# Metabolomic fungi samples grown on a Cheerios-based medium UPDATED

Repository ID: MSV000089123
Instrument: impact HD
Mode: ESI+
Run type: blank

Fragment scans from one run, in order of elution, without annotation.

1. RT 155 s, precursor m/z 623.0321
623.0312[100.0]
540.0050[79.3]
477.9901[31.4]
558.0180[30.9]
475.9929[21.0]
393.9722[16.3]
455.9871[15.0]
415.9705[13.1]
541.0084[11.2]
413.9769[10.6]
331.9540[9.8]
351.9594[6.8]
269.9375[4.5]
329.9617[4.1]
289.9427[3.9]
391.9754[3.9]
125.9908[3.6]

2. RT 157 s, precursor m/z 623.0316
623.0314[100.0]
540.0056[76.4]
558.0159[29.7]
477.9884[27.9]
475.9955[18.1]
455.9877[17.5]
393.9701[16.0]
413.9768[13.9]
415.9719[11.3]
331.9521[9.0]
541.0098[8.9]
289.9444[6.5]
351.9589[5.3]
287.9482[5.2]
457.9843[5.0]
269.9398[3.8]

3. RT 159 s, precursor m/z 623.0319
623.0313[100.0]
540.0049[76.4]
477.9892[34.3]
558.0151[28.1]
393.9695[16.8]
475.9928[15.0]
455.9868[13.8]
415.9741[11.1]
541.0067[11.1]
331.9554[9.3]
413.9780[9.3]
351.9611[6.1]
457.9839[5.7]
289.9424[5.4]
478.9902[4.6]
353.9556[4.5]
290.9282[4.5]
494.0023[4.0]
333.9498[3.7]
349.9641[3.7]

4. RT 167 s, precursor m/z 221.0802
206.0582[100.0]
221.0823[64.2]
177.0552[35.3]
178.0634[35.1]
207.0632[16.1]
184.0763[8.6]
149.0611[8.3]
185.0823[8.1]
186.0894[6.1]
219.0458[5.8]
123.0810[5.5]
188.0403[5.4]
121.1003[4.9]
132.0561[4.8]
108.0671[4.7]
131.0483[4.7]
161.0656[4.0]

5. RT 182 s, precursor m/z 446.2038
225.0763[100.0]
180.0885[91.5]
207.0662[61.7]
446.2030[21.5]
226.0797[12.4]
181.0897[10.8]
194.1017[10.2]
267.1239[9.7]
249.1134[9.1]
208.0724[4.7]
271.1157[3.4]
209.0720[3.2]
167.0540[3.2]
195.1034[2.8]
159.0284[2.6]
227.0822[2.5]
237.1124[2.4]
250.1143[2.3]
255.1252[2.3]
111.0443[2.1]
223.1017[2.1]
169.0648[2.1]

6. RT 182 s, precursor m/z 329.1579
281.1516[100.0]
282.1528[22.3]
264.1231[19.8]
162.0778[11.7]
265.1294[8.3]
327.1563[6.4]
163.0855[5.8]
137.0820[4.5]
123.0813[4.2]
283.1566[4.0]
164.0899[3.6]
197.0801[3.2]
121.0487[3.1]
183.0609[3.0]
254.1392[3.0]
97.0674[2.8]
179.1077[2.7]
223.1023[2.7]
93.0717[2.4]
178.0931[2.4]
262.1074[2.4]
81.0699[2.2]

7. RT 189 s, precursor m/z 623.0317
623.0314[100.0]
540.0053[81.5]
558.0165[27.2]
477.9907[26.4]
455.9888[16.6]
475.9932[15.8]
393.9707[12.6]
415.9742[10.2]
541.0092[9.2]
351.9623[9.2]
413.9755[8.0]
395.9657[7.4]
331.9531[7.1]
289.9451[5.9]
457.9836[5.7]
559.0210[4.7]
269.9380[4.5]

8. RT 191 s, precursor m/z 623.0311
623.0334[100.0]
540.0057[84.4]
477.9890[32.9]
558.0169[27.2]
393.9704[17.9]
475.9938[15.8]
455.9854[14.0]
415.9768[12.2]
541.0104[10.4]
413.9771[10.0]
331.9540[6.8]
289.9428[5.5]
351.9575[5.2]
559.0161[4.2]
269.9342[4.2]
287.9473[4.0]
457.9818[3.6]
349.9655[3.6]

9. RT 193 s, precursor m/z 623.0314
623.0327[100.0]
540.0057[79.2]
477.9900[26.2]
558.0172[25.8]
475.9970[14.9]
393.9722[14.4]
455.9884[13.9]
415.9727[11.2]
541.0063[10.4]
413.9753[9.7]
331.9553[7.6]
457.9835[5.3]
478.9883[5.3]
351.9600[5.3]
333.9517[3.8]
395.9640[3.7]
289.9448[3.7]

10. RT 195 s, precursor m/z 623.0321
623.0315[100.0]
540.0072[93.4]
477.9891[34.6]
558.0154[28.5]
475.9956[21.4]
455.9880[16.0]
393.9706[15.2]
415.9730[13.3]
413.9762[12.3]
541.0099[11.1]
331.9522[9.9]
351.9586[8.5]
289.9437[7.9]
457.9824[4.9]
478.9836[4.7]
395.9649[4.6]
269.9369[3.9]
125.9918[3.9]
559.0215[3.7]

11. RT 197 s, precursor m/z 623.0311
623.0323[100.0]
540.0052[85.0]
477.9906[29.3]
558.0171[27.1]
475.9928[16.1]
455.9885[14.9]
413.9794[11.7]
393.9736[11.0]
541.0123[10.0]
415.9735[9.9]
331.9546[7.4]
457.9824[5.3]
289.9431[5.1]
333.9489[4.3]
478.9879[4.2]
395.9686[4.2]
559.0283[4.0]

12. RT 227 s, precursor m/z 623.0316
623.0322[100.0]
540.0069[90.9]
477.9895[32.0]
558.0164[30.0]
475.9920[19.0]
455.9876[18.4]
393.9729[17.5]
413.9767[14.8]
541.0092[12.8]
415.9751[10.7]
331.9528[10.6]
289.9420[9.8]
351.9597[7.1]
457.9814[5.5]
353.9584[4.9]
478.9884[4.8]
309.9520[4.1]
269.9363[4.1]
559.0186[4.1]

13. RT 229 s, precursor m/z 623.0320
623.0319[100.0]
540.0077[84.8]
477.9891[31.8]
558.0177[29.1]
475.9946[17.2]
393.9698[15.9]
455.9869[15.5]
415.9726[10.9]
541.0120[10.3]
413.9795[8.4]
351.9609[8.3]
331.9542[6.4]
478.9917[5.0]
269.9402[4.8]
333.9503[4.5]
559.0226[4.4]
125.9916[4.1]
395.9685[3.7]
329.9586[3.7]
373.9667[3.6]
457.9798[3.6]

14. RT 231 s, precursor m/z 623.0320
623.0327[100.0]
540.0065[87.4]
558.0168[34.5]
477.9890[30.5]
393.9700[21.8]
415.9713[14.4]
455.9885[13.9]
475.9931[13.4]
413.9732[12.5]
331.9556[11.5]
541.0062[8.1]
351.9593[7.1]
457.9823[6.3]
559.0154[5.1]
329.9594[4.4]
290.9288[4.4]
289.9460[4.1]
353.9552[3.9]

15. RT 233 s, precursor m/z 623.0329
623.0322[100.0]
540.0059[82.1]
477.9891[30.0]
558.0171[29.6]
455.9891[16.9]
393.9722[14.4]
475.9935[14.1]
413.9757[10.3]
541.0089[8.9]
415.9707[8.6]
395.9650[5.7]
331.9530[5.4]
353.9560[4.4]
247.9314[4.4]
291.9415[3.7]
373.9664[3.7]
289.9426[3.6]
351.9626[3.6]
352.9453[3.6]

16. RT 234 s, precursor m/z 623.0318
623.0331[100.0]
540.0069[89.5]
477.9905[38.6]
558.0167[33.1]
475.9921[21.3]
393.9732[17.2]
455.9880[16.0]
413.9782[12.4]
415.9736[11.9]
541.0093[10.1]
331.9556[9.1]
351.9618[7.7]
457.9850[5.1]
391.9785[4.3]
411.9796[4.2]
290.9333[4.2]
333.9486[4.0]

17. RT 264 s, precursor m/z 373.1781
192.1019[100.0]
193.1066[13.0]
373.1783[12.0]
234.1139[11.8]
182.0809[6.3]
140.0720[6.2]
184.0620[5.4]
345.2198[3.5]
164.1040[3.0]
206.1198[3.0]
111.0801[2.9]
123.0801[2.8]
235.1186[2.7]
150.0556[2.5]
147.0814[2.4]
166.0505[2.3]
194.1051[2.2]

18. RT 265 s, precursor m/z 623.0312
623.0312[100.0]
540.0063[85.9]
477.9890[32.3]
558.0162[30.8]
475.9978[16.0]
393.9707[15.8]
455.9866[12.2]
541.0106[10.9]
331.9536[10.8]
415.9702[10.7]
413.9770[6.4]
289.9451[6.1]
478.9961[5.6]
351.9636[5.2]
398.2425[5.1]
353.9577[5.1]
123.0416[4.9]
457.9868[4.2]

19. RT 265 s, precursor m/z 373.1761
302.1874[100.0]
292.2025[83.7]
209.1285[45.6]
293.1874[45.5]
192.1013[33.0]
275.1757[22.0]
218.1286[20.5]
208.1462[11.5]
358.2482[7.9]
219.1144[5.8]
125.0703[5.4]
126.0552[4.9]
210.1136[4.8]
274.1928[4.5]
193.1070[4.0]
303.1917[3.5]
373.1771[3.4]
184.0622[3.4]
234.1138[3.1]
343.2228[2.3]
123.0811[2.3]
260.1535[2.1]

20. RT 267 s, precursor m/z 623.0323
623.0309[100.0]
540.0054[81.9]
477.9911[28.6]
558.0164[27.6]
393.9698[14.5]
455.9870[13.0]
475.9924[12.5]
415.9735[11.0]
413.9766[10.0]
541.0078[8.7]
351.9594[7.9]
331.9527[7.0]
621.4155[6.6]
289.9454[5.4]
123.0812[4.7]
353.9558[4.5]
311.9494[3.9]
290.9287[3.8]

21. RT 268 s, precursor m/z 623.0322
623.0333[100.0]
540.0058[74.7]
558.0143[27.7]
477.9890[25.8]
455.9883[17.0]
475.9942[16.9]
393.9700[15.6]
413.9774[14.7]
331.9531[10.2]
541.0078[8.2]
415.9722[8.0]
351.9594[6.5]
457.9811[6.5]
621.4177[4.9]
559.0209[4.9]
478.9952[4.6]
289.9453[4.3]
209.0797[3.9]
125.9921[3.7]
237.1125[3.6]
353.9536[3.6]
291.9394[3.6]

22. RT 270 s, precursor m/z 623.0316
623.0319[100.0]
540.0068[91.0]
477.9894[33.7]
558.0152[28.3]
393.9712[16.3]
475.9955[16.3]
455.9891[15.4]
415.9715[12.5]
541.0056[10.9]
413.9821[10.1]
331.9568[9.1]
351.9606[7.5]
291.9403[6.1]
289.9432[5.6]
371.9671[4.6]
123.0414[4.1]
333.9484[4.0]
478.9898[3.7]

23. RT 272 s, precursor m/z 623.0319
623.0319[100.0]
540.0059[86.6]
477.9909[34.4]
558.0129[24.3]
475.9937[17.6]
455.9846[16.7]
393.9686[15.3]
415.9709[12.7]
413.9771[10.2]
541.0109[9.5]
331.9532[9.3]
351.9619[8.1]
457.9833[5.6]
287.9494[5.4]
395.9684[5.1]
269.9366[4.0]

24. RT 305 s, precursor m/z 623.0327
623.0327[100.0]
540.0069[84.6]
558.0181[28.9]
477.9902[28.9]
393.9705[17.1]
475.9958[12.7]
621.4221[9.9]
541.0102[9.2]
351.9609[9.1]
415.9725[8.8]
331.9529[8.2]
455.9816[8.1]
413.9785[7.2]
478.9878[5.7]
289.9440[4.4]
602.0189[3.5]
287.9482[3.5]
311.9489[3.5]

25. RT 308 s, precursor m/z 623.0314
623.0327[100.0]
540.0067[76.2]
477.9907[31.4]
558.0165[27.1]
455.9884[15.9]
393.9717[11.8]
475.9955[10.5]
541.0085[10.1]
331.9531[9.2]
415.9690[7.9]
413.9757[5.5]
351.9606[5.4]
559.0157[5.3]
125.9909[4.9]
289.9437[4.6]
457.9815[3.9]
353.9565[3.9]
602.0253[3.5]
269.9376[3.4]
333.9488[3.4]

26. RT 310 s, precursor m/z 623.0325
623.0326[100.0]
540.0056[86.5]
558.0164[31.0]
477.9907[30.6]
475.9938[19.2]
393.9698[16.5]
455.9878[13.9]
415.9733[13.5]
413.9752[13.3]
541.0089[12.5]
331.9567[6.2]
123.0408[5.6]
329.9581[5.2]
289.9416[4.8]
478.9896[4.4]
269.9366[4.3]
291.9377[4.2]
353.9554[4.2]
457.9821[4.1]
395.9669[4.1]
349.9659[4.1]
323.1515[3.8]

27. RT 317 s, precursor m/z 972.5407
334.1753[100.0]
445.2432[92.5]
360.1920[46.9]
346.1758[46.8]
542.2972[42.2]
841.4785[31.5]
624.3672[30.1]
516.2825[29.2]
543.3055[25.5]
335.1816[23.7]
756.4327[19.7]
625.3812[19.4]
446.2511[18.3]
181.0841[16.9]
517.2818[15.2]
397.2390[14.2]
312.1948[13.7]
137.0572[12.8]
361.1955[12.5]
672.3768[12.1]
539.3199[11.9]
757.4276[11.7]

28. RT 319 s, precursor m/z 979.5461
334.1761[100.0]
445.2457[75.2]
346.1763[43.8]
638.3848[43.0]
360.1937[35.8]
542.2999[26.6]
446.2485[24.1]
516.2843[23.2]
335.1813[17.9]
841.4789[17.8]
397.2457[17.7]
639.3915[15.2]
199.1088[14.6]
543.3043[14.0]
539.3193[13.7]
259.1445[11.6]
601.3364[9.9]
318.1808[9.6]
347.1790[9.0]
842.4792[9.0]
457.2475[8.9]
756.4359[8.6]

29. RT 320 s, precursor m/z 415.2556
415.2583[100.0]
97.0651[13.8]
209.0798[11.4]
123.0802[11.1]
109.0639[9.7]
119.0864[8.4]
255.1182[8.1]
359.1989[8.0]
125.0975[7.5]
223.0943[6.3]
211.0908[5.6]
99.0442[5.3]
237.1051[5.2]
123.0404[4.6]
413.2068[4.5]
95.0858[4.3]
141.0905[4.3]
225.0761[4.3]
147.1169[4.2]
279.1551[4.2]
124.0434[4.1]
163.0721[4.0]

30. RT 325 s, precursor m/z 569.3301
569.3284[100.0]
123.0424[22.8]
366.1547[19.4]
181.0848[13.7]
197.0807[12.5]
137.0583[12.4]
348.1488[11.4]
255.1208[10.4]
209.0777[10.2]
121.0636[8.9]
267.1198[8.8]
193.0844[8.6]
323.1479[8.2]
223.0981[8.0]
171.0683[7.4]
367.1726[7.4]
237.1124[7.1]
195.1007[7.0]
295.1589[6.8]
253.1031[6.6]
294.1331[6.6]
295.1088[6.5]

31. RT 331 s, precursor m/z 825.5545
825.5552[100.0]
123.0418[1.5]
237.1099[1.2]
181.0838[0.7]
209.0812[0.7]
137.0585[0.7]
221.1177[0.7]
369.1934[0.6]
123.0813[0.5]
437.2165[0.5]
251.1254[0.5]
267.1199[0.5]

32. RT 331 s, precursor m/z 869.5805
869.5822[100.0]
781.5344[5.7]
237.1117[5.2]
137.0581[4.1]
209.0770[4.0]
195.1008[3.8]
441.2044[3.6]
325.1638[3.5]
253.1037[2.9]
197.0801[2.9]
223.0956[2.7]
209.1165[2.6]
427.2334[2.5]
327.1415[2.5]
397.1879[2.4]
255.1277[2.4]
353.1904[2.4]
509.2071[2.4]
181.0874[2.3]
237.0761[2.3]
124.0470[2.3]
239.0903[2.3]

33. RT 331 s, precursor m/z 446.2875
443.3355[100.0]
444.3397[50.3]
446.2893[11.7]
123.0815[9.3]
169.0850[7.9]
389.2980[5.9]
427.2132[4.9]
97.0646[4.7]
223.0974[4.4]
123.0425[4.3]
109.1008[4.3]
111.0818[4.0]
121.1012[4.0]
111.0440[3.9]
157.0886[3.9]
183.0630[3.8]
179.1090[3.4]
113.0590[3.2]
165.0892[3.2]
255.1203[3.2]
165.1247[3.1]
99.0466[3.0]

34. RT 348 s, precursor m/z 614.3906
263.0933[100.0]
319.1545[71.1]
189.0910[54.5]
337.1654[48.1]
347.1516[43.5]
245.0809[37.6]
217.0855[35.6]
421.2235[33.3]
235.0969[30.2]
309.1683[30.1]
393.2290[28.9]
320.1585[26.1]
181.0853[24.6]
311.1454[20.4]
281.1030[19.9]
253.1072[19.5]
290.1035[18.2]
355.2796[17.7]
123.0416[17.3]
309.1263[16.7]
291.1617[16.1]
209.0799[15.8]

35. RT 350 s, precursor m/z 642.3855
382.1144[100.0]
364.1034[100.0]
320.1136[67.1]
274.1085[46.5]
336.1082[41.3]
376.1748[40.1]
292.1203[34.3]
374.1588[29.9]
264.1232[27.0]
302.1043[26.3]
318.0977[24.2]
246.1125[23.7]
331.1581[20.5]
365.1095[18.6]
330.1723[16.8]
260.0941[16.7]
320.1894[16.3]
231.1019[15.9]
275.0938[15.7]
234.1134[15.3]
209.0777[15.2]
404.2400[14.9]

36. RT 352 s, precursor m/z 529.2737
409.2215[100.0]
123.0414[72.3]
209.0793[66.6]
255.1235[62.0]
267.1208[60.6]
123.0797[57.4]
179.0714[57.0]
327.1469[55.9]
529.2765[49.2]
97.0653[48.7]
223.0943[45.1]
183.0611[43.2]
109.1030[37.8]
253.1432[36.8]
235.1301[33.6]
225.0733[32.7]
325.1602[30.0]
138.0629[29.5]
133.0650[28.4]
125.0614[26.8]
271.1220[26.8]
137.0550[26.3]

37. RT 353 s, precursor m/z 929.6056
476.2985[100.0]
474.2837[50.9]
477.3040[22.1]
475.2852[18.2]
478.3021[6.3]
123.0412[3.2]
543.3392[2.9]

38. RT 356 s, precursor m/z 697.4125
697.4123[100.0]
123.0409[32.4]
209.0768[28.4]
137.0568[20.1]
323.1456[18.5]
253.1072[16.6]
181.0859[16.4]
197.0787[15.8]
255.1194[15.6]
341.1577[14.6]
383.1704[14.5]
427.2381[14.0]
311.1482[13.9]
267.1234[13.8]
251.1218[13.1]
283.1147[12.8]
179.1024[12.7]
407.2407[12.5]
211.0975[11.8]
295.1468[11.8]
313.1644[10.4]
339.1438[10.4]

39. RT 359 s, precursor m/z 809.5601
809.5598[100.0]
488.2993[23.4]
490.3133[13.9]
489.3051[9.2]
341.1584[5.4]
491.3181[4.6]
343.1740[4.6]
123.0409[3.9]
209.0790[2.2]
123.0800[2.2]
342.1640[1.8]
111.0808[1.8]
195.1003[1.7]
415.1921[1.5]
251.1244[1.5]
197.0767[1.4]
409.2256[1.4]
193.0841[1.3]
255.1221[1.3]
349.1629[1.3]
807.4719[1.3]
385.1849[1.2]

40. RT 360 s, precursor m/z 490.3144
490.3145[100.0]
488.2993[18.8]
434.2521[7.0]
488.3684[2.4]
169.1024[2.2]
487.3647[2.1]
289.1086[2.0]
435.2545[2.0]
432.2335[1.9]
197.0946[1.4]
315.1611[1.4]
241.0863[1.3]
159.0808[0.9]
277.1438[0.9]
123.0416[0.8]
431.3483[0.8]
433.2420[0.8]
213.0896[0.8]
305.1743[0.7]
291.1605[0.7]
105.0333[0.7]
181.0493[0.7]

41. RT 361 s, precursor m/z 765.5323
765.5327[100.0]
490.3146[45.7]
491.3220[12.5]
123.0417[12.4]
295.1525[10.7]
237.1122[10.6]
255.1227[8.2]
197.0764[7.3]
195.0990[6.7]
181.0848[6.2]
137.0588[5.4]
209.0764[5.4]
137.0945[5.3]
763.4077[5.1]
488.2962[5.0]
309.1685[4.8]
169.0853[4.6]
397.1845[4.5]
403.1948[4.3]
387.2030[4.3]
293.1734[4.2]
235.1305[3.8]

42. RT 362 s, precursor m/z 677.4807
677.4794[100.0]
674.3832[19.6]
675.3924[17.5]
267.1221[10.4]
123.0423[8.3]
323.1880[8.0]
197.0799[6.9]
137.0590[6.0]
350.1422[5.3]
195.1013[5.3]
324.1903[5.2]
181.0871[4.9]
113.0610[4.5]
211.0916[4.3]
407.2415[4.3]
424.2102[4.1]
237.1109[3.7]
219.1738[3.7]
255.1203[3.6]
369.1871[3.6]
268.1283[3.5]
471.2404[3.5]

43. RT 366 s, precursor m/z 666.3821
407.2411[100.0]
295.1516[32.3]
408.2428[24.0]
151.0735[16.2]
309.1687[15.0]
567.3169[9.7]
123.0422[9.6]
423.2348[8.8]
266.1483[8.7]
137.0586[8.5]
280.1633[7.8]
152.0802[7.1]
664.4086[6.3]
421.2584[5.8]
632.3748[5.7]
424.2358[4.8]
181.0890[4.6]
195.1012[4.6]
409.2461[4.6]
197.0802[4.5]
309.1343[4.5]
123.0793[4.4]

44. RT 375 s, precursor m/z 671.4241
671.4241[100.0]
407.2406[37.1]
360.2153[33.0]
408.2447[8.8]
361.2176[6.7]
615.3595[3.4]
669.4083[1.5]
409.2494[1.3]
123.0414[1.2]
151.0729[1.1]
266.1476[1.1]
362.2222[1.1]
616.3631[1.1]
137.0578[1.0]
351.1758[0.8]

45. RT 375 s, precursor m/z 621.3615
621.3611[100.0]
540.0060[10.4]
521.3100[7.8]
558.0153[3.5]
618.3619[3.5]
477.9888[3.2]
565.3018[2.9]
619.3620[2.6]
522.3132[2.5]
455.9868[2.3]
475.9936[2.1]
413.9762[1.5]
393.9716[1.4]
547.2875[1.3]
123.0417[1.2]
619.4330[1.2]
519.2917[1.2]
544.2902[1.1]
541.0062[1.0]
545.2911[1.0]
415.9697[1.0]
351.9614[1.0]

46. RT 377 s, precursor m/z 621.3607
621.3619[100.0]
540.0053[9.2]
521.3085[5.6]
477.9902[3.9]
558.0168[3.6]
519.2939[3.1]
565.3016[2.9]
522.3145[2.3]
475.9947[2.1]
455.9854[1.9]
393.9701[1.5]
413.9819[1.4]
520.2963[1.3]
619.4459[1.2]
541.0065[1.2]
415.9735[1.1]
123.0408[0.9]
123.0810[0.8]
137.0573[0.7]
351.9565[0.6]
395.9766[0.6]
463.2310[0.6]

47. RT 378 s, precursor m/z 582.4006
232.1337[100.0]
276.1238[79.6]
230.1182[75.0]
322.1296[60.3]
304.1187[40.2]
294.1341[32.1]
204.1391[25.5]
248.1289[24.4]
169.0499[20.7]
233.1372[17.3]
258.1126[15.2]
202.1232[15.1]
277.1266[14.2]
260.1286[12.6]
231.1209[12.0]
278.1387[10.8]
323.1329[10.7]
378.1916[8.2]
203.1071[7.9]
136.0764[7.4]
220.1345[7.3]
305.1215[7.1]

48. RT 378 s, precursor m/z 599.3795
322.1298[100.0]
232.1336[97.0]
276.1238[83.2]
230.1179[58.2]
548.3206[43.9]
304.1187[39.9]
294.1345[39.8]
331.1549[28.0]
378.1913[24.8]
323.1334[19.2]
169.0494[18.7]
546.3024[17.6]
248.1284[17.1]
278.1372[15.6]
258.1129[14.4]
233.1377[13.1]
260.1262[12.9]
277.1277[12.9]
204.1381[12.8]
231.1205[10.8]
390.2264[10.0]
596.3821[9.1]

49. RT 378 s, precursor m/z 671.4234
671.4247[100.0]
407.2408[84.6]
360.2154[76.3]
450.2693[31.5]
408.2433[21.5]
361.2190[21.1]
449.2642[20.7]
443.2059[14.4]
376.1930[11.6]
375.1926[10.1]
123.0416[9.1]
451.2719[7.8]
137.0573[6.5]
181.0842[6.2]
604.3835[6.2]
524.3423[6.0]
279.1573[5.1]
235.1348[4.7]
334.1861[4.6]
348.1971[4.4]
251.1275[4.0]
422.2726[4.0]

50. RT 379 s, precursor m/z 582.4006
230.1184[100.0]
276.1242[72.8]
302.1036[60.7]
232.1340[58.0]
179.0343[37.4]
322.1290[29.0]
304.1185[21.8]
204.1387[18.2]
260.0925[16.4]
294.1338[15.9]
231.1212[15.4]
248.1287[15.2]
202.1233[14.5]
258.1137[13.3]
277.1273[12.5]
169.0500[11.5]
233.1373[10.8]
332.1870[10.6]
274.1088[9.7]
303.1052[9.4]
320.1138[9.1]
260.1283[8.4]

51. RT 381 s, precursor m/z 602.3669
602.3666[100.0]
353.1766[13.6]
546.3028[9.6]
251.1061[8.9]
548.3190[8.5]
279.1017[8.4]
279.1576[8.0]
123.0424[5.6]
237.0919[5.3]
547.3045[4.7]
354.1813[4.0]
137.0573[3.9]
329.1611[3.8]
381.1686[3.6]
183.0638[3.1]
197.0797[3.0]
223.1057[2.9]
295.1489[2.8]
266.1506[2.7]
325.1668[2.6]
151.0732[2.5]
549.3205[2.5]

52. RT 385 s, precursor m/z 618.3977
618.3984[100.0]
616.3831[19.9]
562.3361[7.7]
540.0070[3.2]
563.3410[2.6]
369.1718[1.6]
560.3187[1.5]
295.0962[1.2]
105.0339[1.1]
488.2635[1.0]
181.0829[1.0]
558.0175[0.9]
371.1858[0.9]
477.9915[0.7]
329.1600[0.7]
506.2710[0.7]
455.9876[0.7]
561.3231[0.6]
267.0995[0.6]
159.0791[0.6]
197.0810[0.6]
475.9936[0.6]

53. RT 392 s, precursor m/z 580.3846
580.3849[100.0]
404.2440[33.5]
302.1755[26.2]
478.3180[22.4]
362.2323[17.4]
348.1813[13.8]
330.1710[13.6]
376.2474[10.3]
524.3201[8.7]
405.2479[8.7]
202.1227[6.9]
479.3208[6.5]
274.1076[6.2]
228.1040[5.5]
422.2531[5.2]
506.3108[4.8]
276.1951[4.6]
303.1790[4.3]
363.2374[4.2]
304.1905[4.2]
246.1113[4.2]
349.1853[3.9]

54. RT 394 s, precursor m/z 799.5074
799.5073[100.0]
663.4081[6.0]
743.4433[4.7]
407.2400[4.5]
123.0409[3.7]
279.1562[3.4]
797.4951[2.6]
664.4146[2.5]
209.0797[2.4]
255.1209[2.2]
695.3989[2.0]
181.0835[1.9]
744.4498[1.8]
441.2081[1.7]
195.1004[1.6]
237.1092[1.6]
443.2250[1.4]
266.1465[1.4]
381.1873[1.4]
137.0574[1.4]
439.1954[1.4]
360.2132[1.2]

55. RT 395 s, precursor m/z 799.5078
799.5071[100.0]
407.2416[35.0]
488.2987[25.9]
663.4081[16.5]
279.1568[11.6]
408.2453[6.7]
664.4095[6.4]
489.3023[5.9]
219.1237[2.9]
151.0732[2.5]
360.2139[2.1]
280.1595[1.5]
266.1484[1.4]
490.3061[1.3]
409.2474[1.2]
665.4110[1.2]
91.0398[1.0]
797.4952[1.0]
743.4421[0.9]
237.1084[0.7]
123.0419[0.7]

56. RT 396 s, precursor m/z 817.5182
817.5175[100.0]
815.4891[8.6]
123.0418[5.9]
137.0594[5.7]
197.0784[5.6]
814.5172[5.5]
195.0998[5.2]
209.0791[4.9]
814.4672[4.5]
223.0967[4.3]
761.4545[4.3]
237.1130[4.0]
385.1888[4.0]
369.1844[3.6]
443.2182[3.3]
183.0634[3.2]
271.1135[3.1]
181.0831[3.0]
253.1062[2.9]
179.0673[2.8]
387.1987[2.8]
425.2172[2.7]

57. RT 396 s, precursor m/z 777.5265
443.1819[100.0]
397.1767[59.8]
415.1856[56.5]
529.3276[48.0]
445.2714[44.9]
369.1811[44.9]
371.1966[36.2]
425.1702[31.7]
471.2500[29.4]
573.3200[29.3]
444.1860[27.7]
473.2654[22.1]
399.1935[21.4]
517.2504[21.2]
416.1893[19.0]
461.1941[18.0]
387.1924[18.0]
427.2561[16.9]
324.1606[16.6]
323.1769[16.5]
398.1822[16.1]
501.3343[15.9]

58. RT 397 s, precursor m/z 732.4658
732.4662[100.0]
730.4515[6.6]
676.4030[4.8]
677.4062[1.9]
602.3301[0.6]

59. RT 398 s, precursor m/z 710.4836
376.1408[100.0]
330.1346[96.6]
284.1289[73.6]
302.1396[72.5]
348.1451[67.8]
386.1973[45.2]
286.1445[43.0]
404.2076[31.0]
394.1508[30.7]
358.1295[28.0]
312.1238[25.2]
377.1430[23.5]
314.1393[21.1]
331.1383[20.8]
450.2126[20.8]
332.1493[19.8]
358.2022[19.3]
304.1548[19.1]
256.1337[16.0]
349.1491[14.5]
303.1419[14.4]
285.1315[13.8]

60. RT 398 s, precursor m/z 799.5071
799.5084[100.0]
407.2420[32.0]
578.3526[25.6]
488.3007[23.8]
577.3501[17.2]
504.2812[16.8]
652.4238[13.0]
651.4221[11.3]
732.4680[10.2]
408.2443[9.5]
430.2070[9.1]
429.2047[9.0]
663.4083[8.6]
489.3012[7.7]
503.2784[7.7]
579.3542[6.8]
195.0982[6.8]
505.2781[5.6]
664.4109[5.5]
447.2149[5.2]
197.0793[5.0]
733.4714[4.7]

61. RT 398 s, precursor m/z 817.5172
817.5186[100.0]
761.4558[2.8]
732.4647[2.6]
762.4596[1.3]
645.4091[1.2]
733.4728[1.2]
253.1033[0.8]
814.5275[0.6]
763.4674[0.6]
195.0993[0.5]
815.5298[0.5]

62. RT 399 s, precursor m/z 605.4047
281.1176[100.0]
309.1137[97.0]
291.1030[44.3]
249.0911[40.1]
263.1078[38.5]
310.1172[25.3]
267.1043[24.8]
253.1192[23.7]
355.1900[22.7]
605.3985[21.9]
365.1766[19.0]
337.1799[17.5]
235.1125[16.6]
237.1053[15.3]
282.1219[13.6]
221.0964[13.3]
299.1261[12.6]
163.0758[11.7]
239.1101[11.6]
264.1088[11.4]
603.4684[11.3]
292.1036[11.2]

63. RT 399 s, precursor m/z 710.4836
330.1345[100.0]
284.1291[94.5]
302.1394[77.1]
376.1403[76.6]
386.1977[65.9]
348.1453[59.6]
286.1446[43.7]
374.1251[43.1]
358.2021[38.3]
312.1236[29.5]
404.2077[25.8]
394.1517[25.5]
256.1332[22.9]
332.1494[22.8]
358.1279[21.9]
460.2702[21.1]
285.1327[19.8]
314.1400[19.4]
377.1437[18.6]
303.1420[18.0]
430.1876[17.6]
331.1383[16.9]
